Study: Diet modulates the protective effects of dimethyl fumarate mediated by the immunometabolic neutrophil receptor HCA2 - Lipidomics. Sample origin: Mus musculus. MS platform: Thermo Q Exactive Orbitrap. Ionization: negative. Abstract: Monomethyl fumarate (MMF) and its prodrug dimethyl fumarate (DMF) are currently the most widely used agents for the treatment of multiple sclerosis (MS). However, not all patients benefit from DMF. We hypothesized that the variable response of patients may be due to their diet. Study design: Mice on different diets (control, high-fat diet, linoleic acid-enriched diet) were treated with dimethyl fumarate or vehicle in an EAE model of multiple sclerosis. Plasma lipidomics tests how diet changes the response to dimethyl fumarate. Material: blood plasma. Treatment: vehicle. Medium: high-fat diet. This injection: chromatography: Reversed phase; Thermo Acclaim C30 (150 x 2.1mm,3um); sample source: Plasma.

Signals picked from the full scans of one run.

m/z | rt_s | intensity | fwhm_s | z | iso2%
676.162 | 220 | 1.2e5 | 25 | 1 | -
541.167 | 220 | 1.1e5 | 22 | - | -
1573.965 | 220 | 1.0e5 | 17 | 1 | -
1251.311 | 220 | 1.0e5 | 12 | 1 | -
764.152 | 220 | 1.0e5 | 17 | 1 | -
315.041 | 220 | 9.8e4 | 33 | - | -
615.169 | 220 | 9.2e4 | 22 | 1 | -
1259.482 | 220 | 9.0e4 | 12 | - | -
758.309 | 220 | 8.7e4 | 17 | - | -
744.121 | 220 | 8.7e4 | 19 | 1 | -
1319.300 | 220 | 8.3e4 | 12 | - | -
696.202 | 220 | 8.2e4 | 12 | - | -
1275.336 | 220 | 8.2e4 | 15 | 1 | -
704.194 | 220 | 7.6e4 | 22 | - | -
670.150 | 220 | 7.3e4 | 12 | - | -
511.158 | 220 | 7.0e4 | 12 | - | -
653.145 | 220 | 6.8e4 | 15 | - | -
1529.943 | 220 | 6.8e4 | 12 | 1 | -
710.151 | 220 | 6.7e4 | 12 | - | -
981.149 | 220 | 6.5e4 | 15 | 1 | -
959.166 | 220 | 5.8e4 | 15 | 1 | -
584.151 | 220 | 5.6e4 | 22 | - | -
762.093 | 220 | 5.5e4 | 12 | - | -
1109.495 | 220 | 5.5e4 | 15 | 1 | -
525.173 | 220 | 4.9e4 | 15 | - | -
624.393 | 220 | 4.2e4 | 19 | - | -
674.219 | 223 | 4.8e5 | 22 | 1 | 12
580.362 | 223 | 4.6e5 | 16 | 1 | -
520.341 | 223 | 3.0e5 | 14 | 1 | -
818.124 | 223 | 2.8e5 | 17 | 1 | -
672.121 | 223 | 2.4e5 | 17 | 1 | 25
624.144 | 223 | 1.9e5 | 19 | 1 | -
650.139 | 223 | 1.6e5 | 22 | 1 | -
886.112 | 223 | 1.6e5 | 17 | - | -
438.299 | 223 | 1.6e5 | 12 | - | -
466.294 | 223 | 1.5e5 | 12 | 1 | -
732.132 | 223 | 1.4e5 | 17 | - | -
692.131 | 223 | 1.3e5 | 22 | - | -
526.182 | 223 | 1.2e5 | 24 | - | -
808.096 | 223 | 7.7e4 | 15 | 1 | -
728.155 | 223 | 7.6e4 | 22 | - | -
816.146 | 223 | 7.5e4 | 12 | - | -
540.366 | 223 | 7.1e4 | 19 | - | -
742.105 | 223 | 6.7e4 | 12 | - | -
630.157 | 223 | 6.6e4 | 19 | 1 | -
680.155 | 223 | 6.6e4 | 19 | 1 | -
463.343 | 223 | 6.1e4 | 27 | - | -
614.162 | 223 | 6.0e4 | 12 | - | -
1387.288 | 223 | 5.9e4 | 15 | - | -
880.094 | 223 | 5.8e4 | 12 | - | -
726.176 | 223 | 5.4e4 | 17 | - | -
944.072 | 223 | 4.4e4 | 12 | - | -
800.120 | 223 | 4.4e4 | 15 | - | -
437.327 | 223 | 3.9e4 | 15 | - | -
766.112 | 223 | 3.9e4 | 15 | - | -
557.108 | 226 | 2.9e5 | 7 | - | -
485.069 | 226 | 2.8e5 | 7 | - | -
462.299 | 226 | 2.2e5 | 11 | - | -
271.228 | 226 | 8.4e4 | 19 | - | -
524.299 | 226 | 6.2e4 | 12 | - | -
485.385 | 226 | 4.6e4 | 17 | - | -
378.153 | 226 | 4.0e4 | 25 | - | -
489.277 | 229 | 1.4e5 | 10 | - | -
680.056 | 229 | 1.2e5 | 10 | - | -
586.166 | 229 | 1.1e5 | 19 | 1 | -
439.284 | 229 | 9.7e4 | 12 | - | -
618.377 | 229 | 9.2e4 | 16 | - | -
558.356 | 229 | 6.9e4 | 14 | - | -
629.148 | 229 | 4.0e4 | 17 | - | -
1205.513 | 231 | 4.5e5 | 11 | 1 | -
1273.499 | 231 | 2.9e5 | 10 | 1 | -
419.317 | 231 | 2.1e5 | 23 | - | -
393.301 | 231 | 1.9e5 | 11 | 1 | -
373.311 | 231 | 1.6e5 | 13 | - | -
694.429 | 231 | 1.5e5 | 10 | - | -
405.190 | 231 | 1.5e5 | 28 | - | -
533.384 | 231 | 1.2e5 | 12 | - | -
694.308 | 231 | 9.7e4 | 10 | - | -
1311.658 | 231 | 9.2e4 | 8 | - | -
489.358 | 231 | 8.7e4 | 28 | - | -
644.393 | 234 | 2.9e5 | 8 | - | -
840.312 | 234 | 2.8e5 | 10 | - | -
1431.662 | 234 | 2.3e5 | 23 | - | -
1271.724 | 234 | 2.2e5 | 22 | - | -
626.321 | 234 | 2.0e5 | 26 | - | -
584.372 | 234 | 1.7e5 | 8 | - | -
680.376 | 234 | 1.5e5 | 22 | - | -
327.233 | 234 | 1.1e5 | 8 | - | -
417.300 | 234 | 7.1e4 | 19 | - | -
1131.683 | 234 | 7.0e4 | 19 | - | -
608.400 | 234 | 5.7e4 | 12 | - | -
517.390 | 234 | 4.8e4 | 12 | - | -
1363.675 | 236 | 5.9e5 | 22 | 1 | -
1887.037 | 236 | 2.9e5 | 20 | 1 | 56
1297.692 | 236 | 2.5e5 | 22 | - | -
535.400 | 236 | 2.0e5 | 23 | 1 | -
1339.712 | 236 | 1.7e5 | 22 | - | -
568.325 | 237 | 6.8e5 | 16 | - | -
1819.049 | 237 | 5.2e5 | 18 | 1 | -
1149.683 | 237 | 4.1e5 | 18 | 1 | 43
